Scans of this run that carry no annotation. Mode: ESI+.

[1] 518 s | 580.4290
173.154 ... 21, 568.934 ... 37
569.432 ... 43, 569.939 ... 23
571.412 ... 31, 571.914 ... 25
577.448 ... 82, 577.951 ... 94
578.451 ... 100, 580.428 ... 90

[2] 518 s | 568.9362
117.092 ... 25, 173.153 ... 47
175.132 ... 17, 231.194 ... 32
233.175 ... 20, 269.723 ... 21
270.221 ... 20, 289.239 ... 17
357.284 ... 23, 568.936 ... 100

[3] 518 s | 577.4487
115.111 ... 9, 117.091 ... 6
173.153 ... 18, 231.196 ... 6
568.933 ... 33, 569.436 ... 29
569.936 ... 10, 571.411 ... 6
571.912 ... 8, 577.448 ... 100

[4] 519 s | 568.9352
115.111 ... 23, 117.091 ... 27
173.153 ... 70, 214.154 ... 19
231.194 ... 23, 243.175 ... 21
269.721 ... 22, 298.742 ... 20
327.762 ... 29, 568.932 ... 100

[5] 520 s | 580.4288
115.112 ... 13, 173.154 ... 26
568.933 ... 32, 569.437 ... 28
569.937 ... 18, 571.410 ... 24
577.448 ... 67, 577.950 ... 78
578.449 ... 42, 580.427 ... 100

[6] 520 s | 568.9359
115.112 ... 22, 117.092 ... 25
173.155 ... 82, 214.155 ... 17
231.194 ... 29, 233.174 ... 21
243.176 ... 16, 269.720 ... 25
298.738 ... 19, 568.935 ... 100

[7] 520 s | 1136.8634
115.112 ... 3, 117.094 ... 7
118.098 ... 6, 342.016 ... 3
348.262 ... 3, 348.292 ... 3
365.140 ... 3, 1053.640 ... 3
1132.556 ... 4, 1136.858 ... 100

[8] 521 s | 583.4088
115.111 ... 9, 173.153 ... 13
214.158 ... 13, 571.411 ... 9
571.913 ... 12, 579.925 ... 63
580.429 ... 100, 580.928 ... 64
581.431 ... 21, 583.406 ... 48

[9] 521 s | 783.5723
115.112 ... 10, 117.092 ... 9
173.154 ... 19, 227.202 ... 9
255.232 ... 9, 780.593 ... 100
781.035 ... 11, 781.095 ... 83
781.594 ... 58, 783.579 ... 74

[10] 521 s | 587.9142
173.155 ... 11, 193.019 ... 10
249.062 ... 15, 313.237 ... 23
571.420 ... 20, 579.405 ... 15
580.403 ... 13, 584.409 ... 20
584.903 ... 13, 587.911 ... 100

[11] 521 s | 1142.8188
115.114 ... 5, 118.090 ... 4
227.200 ... 4, 232.204 ... 4
1137.860 ... 15, 1138.871 ... 25
1139.869 ... 12, 1140.848 ... 10
1141.232 ... 4, 1142.819 ... 100

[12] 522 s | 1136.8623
116.115 ... 3, 231.193 ... 5
233.162 ... 3, 295.063 ... 4
304.943 ... 3, 338.693 ... 3
349.841 ... 3, 365.292 ... 3
458.731 ... 3, 1136.859 ... 100

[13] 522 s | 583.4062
173.153 ... 11, 185.135 ... 9
571.414 ... 10, 571.914 ... 16
572.417 ... 9, 579.926 ... 58
580.429 ... 100, 580.928 ... 57
581.429 ... 22, 583.406 ... 51

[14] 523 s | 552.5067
165.131 ... 21, 227.201 ... 62
263.238 ... 27, 272.254 ... 29
280.263 ... 81, 314.271 ... 56
371.098 ... 21, 534.489 ... 22
550.627 ... 95, 552.499 ... 100

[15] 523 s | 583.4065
115.112 ... 12, 173.154 ... 18
214.153 ... 15, 571.409 ... 12
571.913 ... 18, 579.926 ... 84
580.429 ... 100, 580.930 ... 100
581.428 ... 37, 583.406 ... 61

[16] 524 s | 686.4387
115.076 ... 16, 141.089 ... 16
159.101 ... 16, 184.122 ... 15
439.198 ... 18, 649.533 ... 19
665.472 ... 17, 666.469 ... 21
682.964 ... 16, 686.437 ... 100

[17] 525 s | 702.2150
225.044 ... 27, 285.010 ... 21
297.082 ... 33, 299.065 ... 27
355.069 ... 29, 371.100 ... 100
372.099 ... 21, 429.088 ... 52
445.119 ... 37, 446.121 ... 23

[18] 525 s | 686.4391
184.897 ... 18, 219.062 ... 20
440.204 ... 17, 459.353 ... 18
610.390 ... 19, 665.458 ... 18
666.471 ... 23, 666.870 ... 18
669.533 ... 17, 686.436 ... 100

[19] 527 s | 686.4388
121.103 ... 14, 133.064 ... 14
178.126 ... 17, 246.121 ... 18
283.261 ... 16, 639.821 ... 15
653.490 ... 15, 654.504 ... 18
665.459 ... 22, 686.440 ... 100

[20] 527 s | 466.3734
105.034 ... 6, 108.091 ... 5
193.114 ... 5, 249.137 ... 5
403.341 ... 5, 421.356 ... 6
435.398 ... 6, 451.411 ... 5
464.185 ... 7, 466.371 ... 100

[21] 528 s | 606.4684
173.155 ... 9, 227.205 ... 8
233.173 ... 5, 298.748 ... 9
327.225 ... 5, 465.357 ... 7
597.953 ... 22, 598.461 ... 8
600.433 ... 7, 606.468 ... 100

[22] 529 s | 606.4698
115.110 ... 7, 117.091 ... 9
173.153 ... 18, 231.198 ... 9
269.720 ... 8, 597.957 ... 22
598.456 ... 23, 598.963 ... 10
603.920 ... 8, 606.468 ... 100

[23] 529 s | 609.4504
115.113 ... 9, 173.155 ... 21
269.718 ... 9, 597.953 ... 13
598.457 ... 21, 598.957 ... 9
606.468 ... 100, 606.969 ... 54
607.474 ... 35, 609.449 ... 60

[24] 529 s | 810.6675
145.122 ... 100, 217.181 ... 16
289.239 ... 22, 361.295 ... 15
362.296 ... 11, 365.133 ... 17
433.348 ... 10, 649.525 ... 10
808.573 ... 12, 810.663 ... 13

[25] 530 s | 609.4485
115.112 ... 13, 173.154 ... 17
269.719 ... 13, 597.956 ... 34
598.455 ... 26, 600.435 ... 23
606.470 ... 98, 606.969 ... 85
607.472 ... 69, 609.448 ... 100

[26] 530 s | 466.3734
99.046 ... 8, 107.087 ... 11
119.092 ... 9, 193.125 ... 16
266.258 ... 8, 275.307 ... 8
381.333 ... 7, 433.417 ... 7
447.840 ... 7, 466.372 ... 100

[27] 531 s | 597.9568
115.112 ... 29, 117.090 ... 22
141.113 ... 28, 173.154 ... 54
231.196 ... 31, 233.174 ... 19
269.718 ... 29, 298.740 ... 33
327.756 ... 21, 597.954 ... 100

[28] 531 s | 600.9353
115.112 ... 36, 117.092 ... 32
141.114 ... 36, 173.154 ... 100
231.196 ... 40, 233.175 ... 53
597.955 ... 63, 598.457 ... 84
598.959 ... 59, 600.934 ... 30

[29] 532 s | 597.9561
115.112 ... 30, 117.092 ... 23
141.113 ... 13, 173.154 ... 62
231.196 ... 32, 233.174 ... 25
269.720 ... 26, 298.739 ... 24
327.762 ... 18, 597.955 ... 100

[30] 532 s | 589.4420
157.121 ... 26, 173.154 ... 100
174.159 ... 22, 175.132 ... 41
203.159 ... 21, 231.197 ... 44
233.175 ... 40, 291.217 ... 32
407.302 ... 17, 465.346 ... 16

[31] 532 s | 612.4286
115.113 ... 6, 173.154 ... 11
214.156 ... 7, 243.177 ... 6
600.937 ... 6, 608.948 ... 86
609.449 ... 100, 609.949 ... 60
610.447 ... 19, 612.426 ... 30

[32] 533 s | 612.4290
173.154 ... 8, 243.175 ... 7
600.432 ... 7, 600.933 ... 8
601.435 ... 6, 608.946 ... 74
609.448 ... 100, 609.950 ... 60
610.451 ... 19, 612.427 ... 33

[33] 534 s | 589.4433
115.111 ... 37, 117.090 ... 59
173.154 ... 100, 174.158 ... 23
175.135 ... 67, 231.195 ... 32
233.176 ... 45, 407.301 ... 29
580.764 ... 20, 587.434 ... 22

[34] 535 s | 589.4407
117.090 ... 55, 173.153 ... 100
174.156 ... 21, 175.133 ... 32
231.197 ... 46, 233.175 ... 51
291.217 ... 54, 349.257 ... 30
407.297 ... 29, 589.439 ... 37

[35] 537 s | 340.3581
97.073 ... 5, 124.971 ... 5
163.077 ... 14, 184.891 ... 5
193.121 ... 6, 240.228 ... 5
244.210 ... 5, 254.212 ... 5
338.107 ... 8, 340.355 ... 100

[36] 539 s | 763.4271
97.100 ... 6, 175.129 ... 6
193.159 ... 6, 283.267 ... 9
643.478 ... 21, 644.482 ... 8
645.483 ... 12, 760.540 ... 6
761.537 ... 7, 763.424 ... 100

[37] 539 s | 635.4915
117.091 ... 11, 173.158 ... 17
283.260 ... 11, 289.235 ... 10
310.288 ... 13, 626.972 ... 16
627.473 ... 11, 633.455 ... 18
633.601 ... 12, 635.489 ... 100

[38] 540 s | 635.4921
115.111 ... 7, 173.154 ... 6
283.265 ... 8, 284.263 ... 5
626.970 ... 15, 627.473 ... 10
627.969 ... 7, 629.446 ... 10
633.463 ... 8, 635.489 ... 100

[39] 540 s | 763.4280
117.088 ... 7, 227.208 ... 10
359.897 ... 7, 407.319 ... 8
637.710 ... 6, 643.472 ... 22
644.471 ... 8, 645.476 ... 6
661.495 ... 6, 763.425 ... 100

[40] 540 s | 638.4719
117.091 ... 16, 173.152 ... 20
231.194 ... 18, 626.976 ... 23
627.471 ... 18, 629.453 ... 17
635.489 ... 100, 635.991 ... 93
636.496 ... 46, 638.468 ... 85

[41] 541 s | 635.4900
117.090 ... 5, 173.154 ... 9
233.175 ... 5, 269.718 ... 7
626.975 ... 16, 627.477 ... 11
627.981 ... 6, 629.958 ... 6
630.464 ... 4, 635.490 ... 100

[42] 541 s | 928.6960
227.202 ... 100, 228.205 ... 25
255.235 ... 27, 256.230 ... 10
283.263 ... 13, 531.315 ... 11
833.627 ... 15, 926.200 ... 10
926.642 ... 15, 928.687 ... 58

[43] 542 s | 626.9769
115.111 ... 16, 117.092 ... 15
173.154 ... 56, 231.197 ... 24
233.171 ... 19, 234.175 ... 15
269.719 ... 35, 298.739 ... 28
327.761 ... 14, 626.975 ... 100

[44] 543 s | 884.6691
97.104 ... 4, 174.123 ... 5
184.889 ... 4, 227.200 ... 100
228.202 ... 11, 255.235 ... 7
283.261 ... 6, 483.254 ... 6
882.619 ... 9, 884.662 ... 38

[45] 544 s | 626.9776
115.112 ... 16, 117.091 ... 11
173.153 ... 44, 175.133 ... 9
231.194 ... 28, 233.175 ... 13
269.718 ... 17, 298.740 ... 14
327.761 ... 11, 626.975 ... 100

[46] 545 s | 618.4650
115.111 ... 42, 117.092 ... 18
173.154 ... 100, 174.156 ... 17
175.133 ... 38, 231.195 ... 27
233.175 ... 31, 291.220 ... 22
349.262 ... 22, 615.926 ... 23

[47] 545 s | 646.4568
115.109 ... 16, 136.824 ... 11
173.152 ... 20, 227.208 ... 21
637.442 ... 13, 640.308 ... 11
642.959 ... 13, 644.504 ... 22
644.575 ... 11, 646.456 ... 100

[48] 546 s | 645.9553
115.111 ... 19, 267.229 ... 12
299.279 ... 11, 596.359 ... 11
637.444 ... 13, 642.442 ... 28
642.948 ... 25, 643.463 ... 19
644.414 ... 14, 645.951 ... 100

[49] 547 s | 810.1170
115.113 ... 17, 117.091 ... 19
173.155 ... 26, 227.202 ... 13
231.196 ... 12, 255.234 ... 15
283.263 ... 22, 806.657 ... 13
808.505 ... 13, 810.119 ... 100

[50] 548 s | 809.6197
115.112 ... 30, 117.091 ... 22
173.154 ... 36, 227.202 ... 15
231.197 ... 18, 233.174 ... 12
243.176 ... 12, 283.263 ... 28
291.213 ... 12, 809.615 ... 100

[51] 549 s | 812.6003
115.076 ... 10, 115.111 ... 17
173.153 ... 18, 231.194 ... 16
365.134 ... 11, 808.645 ... 9
809.614 ... 69, 810.117 ... 100
810.620 ... 67, 812.594 ... 68

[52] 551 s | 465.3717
107.075 ... 9, 108.089 ... 8
133.062 ... 8, 135.106 ... 7
218.138 ... 8, 255.231 ... 7
287.176 ... 8, 407.263 ... 9
451.364 ... 8, 465.367 ... 100

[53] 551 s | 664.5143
255.228 ... 14, 283.261 ... 9
495.264 ... 11, 655.997 ... 14
656.491 ... 10, 658.494 ... 10
659.773 ... 10, 660.502 ... 10
661.493 ... 12, 664.509 ... 100

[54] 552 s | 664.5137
116.112 ... 8, 173.155 ... 14
255.232 ... 12, 312.302 ... 7
607.387 ... 6, 656.487 ... 12
658.471 ... 9, 662.161 ... 7
662.847 ... 7, 664.508 ... 100

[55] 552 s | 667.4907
117.091 ... 21, 173.156 ... 12
233.172 ... 11, 656.501 ... 17
656.999 ... 14, 663.962 ... 10
664.509 ... 99, 665.012 ... 100
665.512 ... 40, 667.484 ... 57

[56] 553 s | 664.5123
115.112 ... 10, 116.115 ... 3
117.092 ... 4, 173.155 ... 10
175.132 ... 4, 269.718 ... 2
656.000 ... 10, 656.497 ... 10
657.504 ... 3, 664.510 ... 100

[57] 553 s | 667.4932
117.092 ... 11, 173.152 ... 25
231.196 ... 11, 655.996 ... 17
656.501 ... 17, 657.001 ... 11
664.510 ... 100, 665.011 ... 85
665.513 ... 47, 667.490 ... 85

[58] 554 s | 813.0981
115.112 ... 22, 117.091 ... 11
173.154 ... 24, 231.196 ... 7
801.601 ... 6, 809.616 ... 88
810.116 ... 100, 810.615 ... 56
811.119 ... 29, 813.095 ... 44

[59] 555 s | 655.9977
115.112 ... 21, 117.090 ... 23
173.155 ... 58, 175.133 ... 17
231.196 ... 46, 233.177 ... 20
269.720 ... 38, 298.738 ... 26
411.356 ... 16, 655.997 ... 100

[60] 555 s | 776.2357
223.060 ... 49, 225.042 ... 46
281.050 ... 37, 285.009 ... 71
297.082 ... 44, 299.062 ... 97
371.100 ... 100, 372.101 ... 50
445.120 ... 78, 503.107 ... 51

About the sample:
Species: Homo sapiens
Acquired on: maXis
Study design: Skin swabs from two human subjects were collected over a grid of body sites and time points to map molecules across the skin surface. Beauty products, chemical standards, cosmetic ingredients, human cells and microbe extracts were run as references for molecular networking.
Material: skin swab
Data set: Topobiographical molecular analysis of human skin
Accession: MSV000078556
